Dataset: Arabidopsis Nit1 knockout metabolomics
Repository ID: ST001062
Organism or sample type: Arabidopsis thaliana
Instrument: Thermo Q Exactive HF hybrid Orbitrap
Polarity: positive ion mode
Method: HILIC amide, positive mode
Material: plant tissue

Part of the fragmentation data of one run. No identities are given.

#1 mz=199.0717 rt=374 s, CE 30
101.079/100 115.095/51 100.076/22 155.037/17 110.007/9

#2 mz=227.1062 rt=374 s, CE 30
196.064/100

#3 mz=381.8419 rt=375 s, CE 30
217.293/100 220.119/42 217.271/39 103.313/24 231.220/24
101.379/21

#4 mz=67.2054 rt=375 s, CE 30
61.560/100 55.040/95

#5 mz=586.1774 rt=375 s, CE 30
196.064/100 391.121/10

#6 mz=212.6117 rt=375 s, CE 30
196.064/100 122.969/8 105.887/8

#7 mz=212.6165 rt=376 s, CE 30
196.064/100 141.000/2

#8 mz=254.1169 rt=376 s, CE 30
59.061/100

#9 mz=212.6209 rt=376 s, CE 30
196.064/100 141.001/2

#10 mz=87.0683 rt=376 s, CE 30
52.982/100 53.837/88 58.268/87

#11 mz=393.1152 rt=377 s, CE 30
196.064/100 198.059/77 197.067/11 100.076/1

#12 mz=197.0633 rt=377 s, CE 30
197.067/100 101.079/6 115.095/3 100.076/2 153.041/1

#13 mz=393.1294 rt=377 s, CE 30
196.064/100 198.059/77 197.067/11 100.076/1

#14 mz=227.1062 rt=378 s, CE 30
196.064/100

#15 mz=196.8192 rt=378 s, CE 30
101.079/100 115.095/48 100.076/37 153.041/18

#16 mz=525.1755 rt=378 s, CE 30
168.066/100 150.055/79 330.119/9 312.108/1

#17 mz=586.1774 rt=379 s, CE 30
196.064/100 391.121/6

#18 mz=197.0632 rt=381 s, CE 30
197.067/100 101.079/5 115.095/2 100.076/2 153.041/1

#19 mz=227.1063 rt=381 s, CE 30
196.064/100

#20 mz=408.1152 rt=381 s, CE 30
152.057/100 408.115/10 194.068/1 113.024/1

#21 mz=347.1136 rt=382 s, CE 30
152.057/100 196.064/5

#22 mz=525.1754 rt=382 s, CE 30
168.066/100 150.055/78 330.119/10 312.107/1

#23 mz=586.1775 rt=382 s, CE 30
196.064/100 391.121/5

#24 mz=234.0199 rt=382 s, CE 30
234.020/100

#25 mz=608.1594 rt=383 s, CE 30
218.046/100 413.103/8

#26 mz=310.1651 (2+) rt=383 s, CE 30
251.092/100 310.165/78 332.126/38 114.565/12 59.073/11
126.068/11 252.095/8 144.102/7 92.552/5 58.065/5
229.131/4 333.129/4 207.065/4 185.141/3 170.057/3
175.039/2 225.076/1 62.770/1

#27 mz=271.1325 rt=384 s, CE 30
196.064/100 76.076/95 58.065/23 271.132/2

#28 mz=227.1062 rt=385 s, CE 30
196.064/100 95.013/5 113.024/2 69.034/2

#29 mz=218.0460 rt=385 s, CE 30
218.046/100 114.092/2

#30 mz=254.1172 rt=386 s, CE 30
59.061/100 254.117/1

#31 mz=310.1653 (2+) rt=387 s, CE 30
310.165/100 332.125/68 251.092/47 59.073/20 126.068/20
114.565/20 144.102/13 58.065/8 92.552/8 229.131/7
333.129/7 170.057/6 185.141/6 252.095/3 207.065/2
86.096/1 222.049/1 115.067/1 60.081/1 144.604/1
143.034/1 332.090/1 175.039/1

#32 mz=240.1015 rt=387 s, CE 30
196.064/100 240.102/44 218.427/4 115.547/2 207.542/2
50.048/2

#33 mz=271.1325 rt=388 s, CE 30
196.064/100 76.076/93 58.065/22 271.132/2

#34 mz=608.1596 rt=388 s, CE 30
218.046/100 413.102/7 213.258/1

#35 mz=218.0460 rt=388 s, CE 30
218.046/100 114.092/2

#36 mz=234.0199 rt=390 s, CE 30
234.020/100 216.179/2

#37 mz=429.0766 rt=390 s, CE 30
234.020/100 105.033/1

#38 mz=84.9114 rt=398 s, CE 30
84.911/100 57.034/1

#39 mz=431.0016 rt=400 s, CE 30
84.911/100

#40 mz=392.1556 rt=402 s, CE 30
112.895/100 94.127/100 158.078/96 205.767/86

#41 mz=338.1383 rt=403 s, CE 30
143.082/100 125.071/8 95.061/3 81.045/3

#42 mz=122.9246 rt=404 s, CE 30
62.508/100 99.651/94

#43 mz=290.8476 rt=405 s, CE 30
122.925/100 206.886/8

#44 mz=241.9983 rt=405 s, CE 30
241.998/100 217.662/1

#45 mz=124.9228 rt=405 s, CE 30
81.045/100 82.065/6 83.061/4 68.102/3

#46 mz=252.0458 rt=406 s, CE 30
105.034/100 138.128/22 247.120/15 167.165/14

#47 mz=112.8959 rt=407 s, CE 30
112.896/100 96.081/67 70.065/61 84.081/8

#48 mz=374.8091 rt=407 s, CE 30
122.925/100 206.886/48 290.847/1

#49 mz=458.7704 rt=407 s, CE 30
122.925/100 206.886/52 290.847/5

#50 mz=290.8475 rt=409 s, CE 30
122.925/100 206.886/9

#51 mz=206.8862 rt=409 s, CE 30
122.925/100
